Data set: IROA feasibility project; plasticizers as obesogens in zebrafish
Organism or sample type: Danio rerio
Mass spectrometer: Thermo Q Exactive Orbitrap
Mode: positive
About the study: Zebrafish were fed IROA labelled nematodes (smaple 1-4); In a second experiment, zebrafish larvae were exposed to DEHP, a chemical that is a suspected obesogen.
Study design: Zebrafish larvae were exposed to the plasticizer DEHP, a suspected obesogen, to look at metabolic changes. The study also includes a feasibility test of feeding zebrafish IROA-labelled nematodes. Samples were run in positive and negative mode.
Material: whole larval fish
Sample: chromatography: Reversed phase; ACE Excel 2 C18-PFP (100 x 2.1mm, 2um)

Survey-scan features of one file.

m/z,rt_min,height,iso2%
304.994,1.09,1.6e5,-
131.017,1.09,1.2e5,-
150.512,1.09,9.4e4,-
113.059,1.09,7.2e4,-
250.129,1.09,6.5e4,-
153.527,1.09,6.2e4,-
493.086,1.09,5.5e4,-
143.027,1.09,4.7e4,-
431.115,1.09,1.2e5,-
159.517,1.09,1.1e5,-
249.034,1.09,4.4e4,-
204.063,1.10,5.9e4,-
429.099,1.10,4.3e4,-
243.027,1.10,8.0e4,-
322.147,1.10,6.1e4,-
119.083,1.11,1.6e5,-
285.084,1.11,1.0e5,-
202.039,1.11,6.0e4,-
245.112,1.11,1.4e5,-
134.117,1.11,5.3e4,-
267.095,1.11,4.2e4,-
226.091,1.11,4.6e4,-
217.118,1.11,4.3e4,-
159.076,1.13,6.9e4,-
434.118,1.13,5.1e4,-
92.522,1.13,1.7e5,-
123.055,1.13,1.2e5,-
74.096,1.14,1.1e5,-
109.019,1.15,8.4e4,-
146.520,1.15,7.0e4,-
139.054,1.15,5.3e4,-
97.512,1.15,5.3e4,-
325.043,1.15,5.0e4,-
158.029,1.15,4.9e4,-
162.973,1.15,4.4e4,-
97.534,1.15,4.2e4,-
177.040,1.15,1.4e5,-
157.035,1.15,1.1e5,-
124.079,1.15,8.7e4,-
176.128,1.15,7.9e4,-
151.084,1.15,6.0e4,-
102.535,1.15,4.9e4,-
80.021,1.15,4.6e4,-
131.034,1.16,6.0e4,-
130.590,1.16,5.5e4,-
88.076,1.16,1.3e5,-
121.096,1.16,1.1e5,-
176.103,1.16,8.3e4,-
123.103,1.16,5.7e4,-
118.123,1.16,1.0e5,-
268.112,1.16,7.9e4,-
173.092,1.16,6.6e4,-
244.129,1.16,5.2e4,-
260.171,1.16,5.0e4,-
187.107,1.17,2.6e5,-
205.118,1.17,1.9e5,-
148.096,1.17,1.7e5,-
159.113,1.17,6.5e4,-
92.026,1.17,4.4e4,-
165.007,1.17,1.2e5,-
190.964,1.17,1.1e5,-
188.987,1.17,8.9e4,-
104.022,1.17,6.2e4,-
128.950,1.17,6.0e4,-
106.023,1.18,2.5e5,-
119.519,1.18,4.3e4,-
260.072,1.18,4.7e4,-
206.033,1.18,4.7e4,-
203.114,1.18,4.5e4,-
85.510,1.18,4.3e4,-
112.526,1.19,9.5e4,-
185.984,1.19,8.0e4,-
139.531,1.19,5.7e4,-
128.023,1.19,3.4e5,-
170.012,1.19,3.1e5,-
130.526,1.19,2.1e5,-
152.002,1.19,2.0e5,-
135.003,1.19,1.9e5,-
94.515,1.19,1.6e5,-
146.997,1.19,1.6e5,-
128.986,1.19,1.4e5,-
110.975,1.19,1.3e5,-
265.023,1.19,1.0e5,-
216.017,1.19,9.7e4,-
219.018,1.19,8.2e4,-
155.028,1.19,7.6e4,-
237.028,1.19,7.6e4,-
110.013,1.19,5.6e4,-
126.536,1.19,4.2e4,-
188.022,1.20,3.5e5,-
115.530,1.20,1.2e5,-
133.061,1.20,8.7e4,-
170.977,1.20,7.6e4,-
176.029,1.20,6.1e4,-
230.981,1.20,5.3e4,-
177.024,1.20,4.3e4,-
212.102,1.21,2.4e5,-
219.098,1.21,6.2e4,-
134.117,1.21,7.9e4,-
141.066,1.23,3.4e5,3
